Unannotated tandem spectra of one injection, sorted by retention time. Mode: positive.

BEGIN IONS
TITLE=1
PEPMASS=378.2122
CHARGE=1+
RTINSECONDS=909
95.127 14
99.134 56
101.136 26
111.069 27
113.130 27
115.049 30
123.130 19
124.903 7
137.141 13
139.114 12
141.164 25
142.088 8
143.166 8
155.072 10
157.133 49
193.210 8
195.196 10
248.200 18
266.304 8
290.215 8
301.293 17
315.265 10
318.179 15
342.145 13
343.216 20
359.361 30
360.355 95
361.226 100
END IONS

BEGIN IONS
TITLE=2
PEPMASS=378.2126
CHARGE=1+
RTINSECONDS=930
97.128 54
99.012 60
111.137 23
113.154 26
115.136 41
117.149 9
123.135 25
127.125 8
131.148 11
133.173 8
141.126 24
157.062 40
159.195 10
170.987 8
195.167 33
248.263 15
271.180 9
290.334 11
318.273 11
320.093 8
327.204 8
332.324 9
334.256 15
342.322 9
343.138 31
360.326 78
361.181 100
369.378 47
END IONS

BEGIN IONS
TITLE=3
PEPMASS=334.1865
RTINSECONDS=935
99.122 25
101.092 24
111.069 6
113.095 20
115.060 34
123.138 8
125.096 7
131.038 7
139.104 8
149.003 17
157.126 23
166.880 12
169.114 34
171.108 16
181.000 6
187.167 7
203.165 9
215.206 26
229.246 7
257.177 9
267.170 6
271.159 8
274.271 21
278.182 6
292.297 6
299.197 15
316.140 46
317.126 100
END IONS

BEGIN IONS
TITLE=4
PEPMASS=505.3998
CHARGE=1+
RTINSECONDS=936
123.047 6
245.137 5
246.876 8
279.180 6
319.342 6
345.225 5
347.240 7
351.112 10
357.255 4
361.372 5
374.241 6
375.227 13
389.146 6
391.333 4
405.306 8
417.357 13
431.232 9
443.440 8
445.211 33
447.388 15
461.386 9
469.490 7
470.256 16
478.418 5
487.285 100
488.231 42
496.873 20
505.392 55
END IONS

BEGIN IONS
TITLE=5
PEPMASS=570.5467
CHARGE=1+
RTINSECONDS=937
121.111 5
123.073 5
125.121 3
135.051 10
137.073 5
149.079 7
151.148 4
158.161 3
163.162 4
172.187 4
207.173 5
215.119 5
225.218 48
253.228 3
271.280 8
272.307 100
283.320 5
311.365 11
328.306 14
371.277 6
496.604 15
510.299 2
514.591 3
535.401 4
551.623 2
552.450 8
553.419 55
561.871 3
END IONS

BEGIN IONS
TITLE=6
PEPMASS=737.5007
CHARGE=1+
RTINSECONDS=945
184.114 19
227.107 16
255.259 14
379.119 9
477.279 10
491.331 8
505.209 9
507.371 11
535.350 12
549.345 16
551.385 11
591.297 8
596.595 8
605.404 8
607.291 29
637.202 11
649.448 10
663.447 12
676.852 20
677.585 31
679.560 21
693.400 10
701.089 10
702.444 8
718.563 10
719.418 41
720.425 19
737.502 100
END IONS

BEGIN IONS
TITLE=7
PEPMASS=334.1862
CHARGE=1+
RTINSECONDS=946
99.054 15
111.109 10
113.129 21
123.134 15
137.138 5
141.067 9
149.132 13
151.190 5
153.072 7
155.168 14
157.093 17
165.145 5
167.020 14
169.089 23
171.072 22
187.058 9
193.109 5
203.221 6
215.098 28
257.132 6
272.138 6
274.211 10
288.189 6
289.288 7
298.804 12
306.344 8
316.243 72
317.161 100
END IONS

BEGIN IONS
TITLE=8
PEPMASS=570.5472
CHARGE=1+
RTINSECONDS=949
121.125 4
123.118 5
125.128 2
135.104 9
137.093 4
149.182 5
151.131 5
153.147 4
167.159 2
207.255 5
215.152 3
225.210 47
254.288 20
272.302 100
281.257 2
283.312 4
310.385 3
311.349 5
328.346 16
371.359 3
457.319 3
458.229 7
496.576 13
513.310 12
514.284 73
535.521 2
552.649 9
553.502 31
END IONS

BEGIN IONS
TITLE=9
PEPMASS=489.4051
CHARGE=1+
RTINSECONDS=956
229.268 10
237.238 4
255.269 7
287.253 4
299.347 4
317.126 22
319.254 5
328.358 22
329.147 6
335.151 9
359.184 12
371.221 5
377.184 26
401.169 12
425.748 5
429.303 18
430.059 6
431.332 100
443.319 8
445.396 10
447.489 36
453.396 14
454.422 10
470.450 10
471.394 60
472.324 39
480.831 49
489.405 42
END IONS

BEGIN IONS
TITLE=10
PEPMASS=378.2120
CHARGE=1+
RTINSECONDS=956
97.042 35
111.137 12
113.126 25
115.108 37
123.096 23
141.149 15
145.055 6
157.163 47
159.133 10
171.153 10
191.235 6
195.152 17
221.257 8
241.132 6
243.304 6
248.158 35
318.271 18
320.350 15
322.077 6
336.298 13
342.344 14
343.273 19
349.406 31
358.275 11
360.394 100
361.253 98
369.234 10
369.907 7
END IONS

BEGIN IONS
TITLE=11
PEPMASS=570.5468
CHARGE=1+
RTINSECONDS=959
123.059 3
125.145 2
135.077 7
137.151 3
144.187 1
149.115 4
151.143 2
158.184 2
163.189 2
172.223 2
177.143 1
207.159 3
214.979 2
225.185 30
243.166 1
253.307 1
254.283 13
271.332 5
272.264 64
272.867 2
311.363 5
328.352 9
371.249 1
496.483 10
514.500 4
552.616 3
553.401 13
570.540 100
END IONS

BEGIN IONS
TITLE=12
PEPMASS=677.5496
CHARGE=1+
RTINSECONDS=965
184.063 100
185.045 26
186.039 10
658.609 5
659.561 11
677.550 5
END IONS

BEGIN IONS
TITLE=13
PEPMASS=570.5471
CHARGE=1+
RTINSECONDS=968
121.122 5
137.168 5
149.144 7
151.165 4
153.167 4
158.204 3
163.201 3
172.217 3
207.217 5
223.199 1
225.244 49
254.300 19
271.309 8
272.332 100
281.314 1
299.301 2
310.102 2
327.397 2
328.381 14
496.529 14
514.684 4
552.492 1
553.436 4
END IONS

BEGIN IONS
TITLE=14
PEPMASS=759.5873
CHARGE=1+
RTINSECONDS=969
184.039 20
267.139 20
280.996 80
282.084 24
298.980 22
325.207 22
425.363 18
429.091 21
430.117 23
439.368 19
469.337 21
503.254 38
504.115 74
515.349 18
527.162 17
569.497 19
571.443 23
572.646 23
574.617 35
613.440 24
629.395 76
671.478 32
683.471 44
699.563 44
700.523 17
701.663 49
741.758 100
742.656 24
END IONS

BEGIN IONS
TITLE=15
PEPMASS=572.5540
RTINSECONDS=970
121.112 6
123.135 6
125.127 3
135.105 11
136.120 6
137.173 7
138.147 3
149.131 8
151.176 5
152.157 3
153.133 4
163.151 4
164.159 3
173.195 3
207.247 6
208.210 3
225.199 52
226.216 38
254.291 20
255.272 20
272.322 97
273.295 100
274.272 7
283.322 3
328.359 12
329.338 16
497.521 19
515.510 5
END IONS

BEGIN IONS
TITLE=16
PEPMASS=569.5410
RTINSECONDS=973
121.100 3
123.071 4
125.103 2
135.054 11
137.081 4
149.081 7
150.131 1
151.082 3
152.986 3
163.169 2
172.194 3
177.220 1
187.128 1
207.182 4
209.228 1
225.193 44
253.257 2
272.260 100
283.248 3
299.303 1
310.337 1
328.354 14
496.555 12
514.503 2
END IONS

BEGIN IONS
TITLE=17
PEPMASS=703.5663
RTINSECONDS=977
184.111 100
185.050 19
186.081 3
684.678 11
685.649 5
END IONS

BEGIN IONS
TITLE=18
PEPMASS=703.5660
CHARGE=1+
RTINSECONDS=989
184.030 100
185.046 24
186.062 7
483.289 1
645.427 4
671.456 4
684.585 8
685.586 12
686.559 2
END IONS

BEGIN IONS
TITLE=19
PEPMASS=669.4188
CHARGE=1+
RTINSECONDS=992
239.185 12
251.182 12
267.214 15
283.295 90
284.326 19
309.124 12
311.342 100
353.231 13
365.272 13
367.219 17
381.106 12
395.215 17
409.246 14
411.316 22
421.406 13
425.330 14
439.197 16
453.292 13
455.390 12
531.486 26
537.377 13
539.332 37
565.322 12
581.437 16
609.384 39
611.477 99
651.450 61
652.520 18
END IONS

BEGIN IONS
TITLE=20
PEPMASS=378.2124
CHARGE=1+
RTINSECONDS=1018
89.069 11
99.124 64
113.021 36
115.092 54
123.051 25
127.114 10
139.167 13
141.086 12
157.081 57
177.166 13
195.142 29
196.189 12
226.998 10
231.119 8
248.171 19
276.231 9
285.294 11
301.199 9
303.343 9
318.225 34
319.275 16
320.285 15
332.298 13
343.312 30
359.339 44
360.295 100
361.279 92
369.727 11
END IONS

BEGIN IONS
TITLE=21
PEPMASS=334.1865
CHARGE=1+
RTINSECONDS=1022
95.114 5
97.133 28
99.048 20
101.128 28
109.046 20
113.096 19
115.061 11
123.134 11
127.007 5
131.110 6
141.113 5
149.119 19
153.123 6
157.107 13
167.057 11
169.211 22
171.138 25
181.201 5
199.250 8
203.896 5
212.249 6
215.241 25
257.057 6
274.235 18
278.168 7
299.089 21
316.248 47
317.167 100
END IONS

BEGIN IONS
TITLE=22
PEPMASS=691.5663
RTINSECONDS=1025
125.000 2
184.074 100
185.077 28
186.078 12
END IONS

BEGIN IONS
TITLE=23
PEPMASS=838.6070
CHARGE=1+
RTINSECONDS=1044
183.996 5
283.287 7
309.283 6
311.307 6
476.400 8
502.343 16
523.223 6
524.374 12
533.327 6
584.492 6
610.489 6
620.520 5
653.611 44
655.499 9
679.485 8
708.595 7
740.571 5
763.065 5
775.757 8
778.672 72
779.640 28
780.645 63
785.575 8
791.693 5
802.617 9
806.738 100
820.726 59
821.607 15
END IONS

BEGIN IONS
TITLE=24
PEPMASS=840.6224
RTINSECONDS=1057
184.016 14
500.353 8
502.283 53
518.277 7
584.577 10
596.493 6
645.019 8
652.629 8
655.662 68
656.429 9
657.370 17
680.838 7
709.270 6
710.435 7
736.459 8
742.578 8
778.727 9
779.946 16
780.592 39
781.617 55
782.603 100
797.607 6
804.663 33
805.701 25
808.716 98
821.061 9
822.614 84
823.581 27
END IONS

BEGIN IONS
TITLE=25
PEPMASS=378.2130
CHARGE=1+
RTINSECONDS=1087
97.106 25
101.072 21
109.105 11
111.095 17
113.117 28
115.059 42
123.086 20
139.103 12
141.169 21
157.135 35
159.084 8
169.134 8
195.230 18
196.218 9
221.237 11
227.244 11
248.136 21
262.133 9
271.206 9
315.168 12
318.268 21
319.285 8
336.214 11
343.237 27
359.314 18
360.337 100
361.228 77
369.759 8
END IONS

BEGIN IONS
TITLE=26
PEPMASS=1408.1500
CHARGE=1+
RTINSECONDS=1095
367.216 1
685.642 3
686.652 3
703.735 85
704.633 100
705.583 20
717.642 3
718.659 4
807.795 1
886.782 53
887.704 72
888.650 19
889.706 1
END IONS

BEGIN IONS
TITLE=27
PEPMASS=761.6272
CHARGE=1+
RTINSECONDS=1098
184.070 40
283.310 16
429.234 12
431.152 16
478.286 11
502.464 26
504.449 13
505.465 12
506.386 10
523.295 91
577.551 11
578.501 47
599.596 30
610.101 26
620.616 19
621.886 22
631.508 12
634.148 39
682.748 15
702.552 47
703.713 37
725.748 16
726.659 12
727.585 15
731.659 10
732.634 33
743.467 89
744.647 100
END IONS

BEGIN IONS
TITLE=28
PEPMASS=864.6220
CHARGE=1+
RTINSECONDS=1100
520.573 6
521.571 7
522.611 14
539.003 1
539.699 2
540.539 6
684.602 1
700.517 1
702.706 1
727.677 1
733.689 6
805.255 3
806.599 100
807.757 1
829.455 1
832.678 4
844.778 2
846.612 63
847.372 3
END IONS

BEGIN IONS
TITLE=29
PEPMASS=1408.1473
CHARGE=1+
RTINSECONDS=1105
367.133 2
685.628 2
686.637 3
703.594 89
704.585 100
705.582 19
717.643 3
718.630 4
807.793 1
886.636 61
887.660 82
888.668 20
END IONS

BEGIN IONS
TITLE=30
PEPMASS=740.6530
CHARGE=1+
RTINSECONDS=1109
184.066 100
185.038 20
186.047 6
520.535 1
555.591 2
599.618 2
680.536 1
681.563 2
710.766 18
711.673 1
721.711 7
722.691 10
END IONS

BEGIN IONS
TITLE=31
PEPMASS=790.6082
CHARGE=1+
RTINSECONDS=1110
184.078 11
262.233 5
264.228 1
610.673 16
612.691 1
628.685 4
649.624 5
730.546 3
732.619 100
772.667 2
773.672 4
END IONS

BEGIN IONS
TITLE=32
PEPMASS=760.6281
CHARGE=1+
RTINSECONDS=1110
146.982 13
184.074 4
537.572 3
555.583 2
577.564 100
578.568 14
701.558 39
702.562 6
760.632 3
END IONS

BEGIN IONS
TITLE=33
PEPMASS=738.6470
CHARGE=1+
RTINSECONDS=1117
184.057 100
185.043 12
720.720 3
721.701 13
END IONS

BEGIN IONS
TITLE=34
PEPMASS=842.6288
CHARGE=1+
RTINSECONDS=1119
146.982 28
163.952 5
172.188 5
184.074 100
191.070 4
193.883 4
258.136 4
263.774 6
305.828 4
313.276 6
332.973 4
365.372 4
473.104 4
478.329 15
526.331 26
534.445 4
556.659 6
565.215 8
599.503 27
621.486 71
624.298 19
745.483 15
761.448 11
820.516 18
END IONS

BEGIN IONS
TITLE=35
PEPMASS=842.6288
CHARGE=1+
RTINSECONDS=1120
184.163 5
478.446 2
546.471 1
659.655 1
745.765 1
760.765 1
782.719 2
783.685 10
784.762 27
804.680 100
805.712 22
810.818 2
824.910 2
825.689 1
END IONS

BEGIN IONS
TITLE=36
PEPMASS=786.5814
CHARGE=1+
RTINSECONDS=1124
120.966 1
125.000 4
164.009 2
184.074 100
185.077 38
186.078 35
187.082 7
623.504 2
645.487 7
END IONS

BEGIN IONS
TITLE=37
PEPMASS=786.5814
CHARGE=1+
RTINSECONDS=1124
184.106 100
185.081 42
186.062 32
187.090 6
498.429 1
645.596 18
663.672 2
743.557 24
END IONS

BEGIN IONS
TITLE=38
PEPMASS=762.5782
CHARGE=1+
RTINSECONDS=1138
125.000 4
127.005 1
184.074 100
185.077 42
186.078 44
187.081 10
188.082 2
END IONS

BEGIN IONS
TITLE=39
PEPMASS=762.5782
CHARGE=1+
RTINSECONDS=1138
184.040 100
185.051 53
186.075 54
187.054 10
188.119 2
498.456 1
499.350 1
504.445 1
END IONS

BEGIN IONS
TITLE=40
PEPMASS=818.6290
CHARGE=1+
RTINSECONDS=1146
184.064 83
502.421 4
532.149 2
635.554 21
676.865 2
759.526 100
760.643 11
761.336 1
769.508 2
777.763 5
780.584 15
781.685 2
782.869 1
783.531 2
786.579 1
788.573 1
789.202 2
790.971 3
800.594 2
801.578 2
818.634 8
END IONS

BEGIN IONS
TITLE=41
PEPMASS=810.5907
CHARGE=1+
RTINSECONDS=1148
184.039 100
185.050 16
186.040 2
522.423 1
523.397 1
626.667 2
749.504 4
750.586 19
751.581 2
END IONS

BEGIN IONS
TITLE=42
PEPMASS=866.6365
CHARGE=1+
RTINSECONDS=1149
502.391 15
504.466 5
542.391 1
584.332 7
682.680 1
683.574 5
747.821 1
781.627 11
803.506 1
806.641 24
807.631 27
808.619 100
809.524 2
830.705 1
834.744 4
845.583 1
848.677 45
849.588 1
END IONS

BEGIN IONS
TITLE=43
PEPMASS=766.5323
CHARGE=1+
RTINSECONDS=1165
91.054 4
93.070 3
95.085 6
97.101 2
105.070 3
107.085 3
109.101 4
117.070 2
119.086 5
121.101 4
123.117 1
125.000 4
131.086 3
133.101 3
135.117 4
145.101 2
147.117 2
149.133 2
157.102 1
184.074 100
203.180 5
247.242 2
265.253 4
269.226 1
330.280 3
339.290 29
393.300 2
625.520 35
END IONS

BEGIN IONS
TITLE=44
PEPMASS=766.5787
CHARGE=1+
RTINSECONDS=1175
184.101 100
185.016 2
339.390 1
480.373 3
526.375 11
527.357 1
625.564 71
626.509 7
707.591 1
END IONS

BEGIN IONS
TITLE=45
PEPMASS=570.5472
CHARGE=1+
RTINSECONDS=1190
121.066 5
123.148 4
125.117 2
135.071 7
137.135 4
144.185 2
149.170 6
153.088 4
163.111 3
177.183 2
184.109 2
207.162 7
215.107 4
225.171 48
253.257 2
254.309 20
271.326 7
272.312 100
281.254 1
283.346 2
311.323 8
371.267 3
496.605 13
514.615 4
535.193 1
551.502 2
552.590 6
553.459 28
END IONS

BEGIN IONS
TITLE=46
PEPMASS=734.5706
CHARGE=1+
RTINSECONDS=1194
163.994 3
184.091 100
478.395 1
496.460 1
587.615 1
592.604 11
593.627 6
608.560 1
609.603 6
610.589 3
690.590 30
691.574 17
734.570 1
END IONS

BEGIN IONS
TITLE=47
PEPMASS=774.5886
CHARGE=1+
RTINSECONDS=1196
184.083 100
184.999 18
186.019 3
385.258 4
390.291 16
511.340 1
649.529 3
650.602 1
715.603 1
756.587 3
END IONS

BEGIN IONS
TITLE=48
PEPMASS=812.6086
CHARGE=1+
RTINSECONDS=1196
184.017 100
185.029 18
186.007 2
522.429 1
523.383 1
751.569 1
752.542 14
753.547 7
769.462 2
812.617 2
END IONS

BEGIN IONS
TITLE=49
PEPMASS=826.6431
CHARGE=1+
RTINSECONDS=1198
184.085 9
238.275 4
283.272 5
450.464 4
458.383 3
462.244 3
464.488 11
538.252 3
545.347 6
552.299 5
571.510 3
641.706 13
643.539 13
649.940 3
650.717 3
741.622 3
763.646 4
764.716 7
766.679 7
767.576 100
768.616 75
773.684 4
783.590 4
790.797 10
791.653 14
794.714 60
809.009 22
810.669 6
END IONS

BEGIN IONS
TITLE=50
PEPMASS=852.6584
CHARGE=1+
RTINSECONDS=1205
464.453 9
465.438 4
478.373 6
490.322 15
553.485 4
663.260 3
669.541 11
670.418 4
722.627 4
735.449 18
757.432 6
770.614 4
781.588 4
790.580 5
791.847 9
792.604 13
793.569 100
794.655 63
806.533 4
816.597 12
817.627 6
818.768 4
820.749 13
821.705 8
832.677 15
833.606 6
834.677 14
835.659 12
END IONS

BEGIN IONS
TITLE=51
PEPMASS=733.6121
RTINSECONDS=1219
125.000 2
184.074 100
185.077 25
186.078 10
END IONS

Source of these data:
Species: Homo sapiens
Mass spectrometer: LTQ Velos ETD
Method: LC-MS/MS lipidomics positive mode
Material: blood plasma
Clinical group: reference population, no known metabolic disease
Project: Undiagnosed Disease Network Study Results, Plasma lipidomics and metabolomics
